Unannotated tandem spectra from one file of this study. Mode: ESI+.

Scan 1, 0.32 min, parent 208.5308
79.0217 100
80.0251 3
116.0051 11
146.0073 4
154.0176 4
167.9539 4
172.0280 16
185.9641 15
190.0393 7
200.0231 13

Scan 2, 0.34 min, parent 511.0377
501.0838 55
511.0378 100

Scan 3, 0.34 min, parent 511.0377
92.0278 39
244.9927 30
270.9726 37
288.9822 61
294.9934 44
433.0253 100

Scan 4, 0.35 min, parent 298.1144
294.1201 14
298.1144 100

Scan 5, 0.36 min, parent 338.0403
92.0252 7
156.0331 8
174.0434 14
197.9745 9
200.0229 60
218.0336 100
236.0441 6
260.0265 68
278.0366 55

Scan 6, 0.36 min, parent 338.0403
92.0279 25
174.0444 19
200.0228 82
218.0336 100
260.0270 85
278.0369 41

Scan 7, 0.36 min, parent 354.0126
260.0262 38
273.0042 16
275.9988 27
327.0241 30
338.0403 100
339.0429 9
340.0359 9
354.0127 94

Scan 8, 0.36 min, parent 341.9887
202.1074 92
341.9887 100

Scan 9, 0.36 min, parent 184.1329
184.1330 100

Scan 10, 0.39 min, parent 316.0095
316.0095 100

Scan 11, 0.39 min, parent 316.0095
178.9460 57
196.9566 100
237.9960 37

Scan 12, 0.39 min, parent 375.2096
375.2095 100
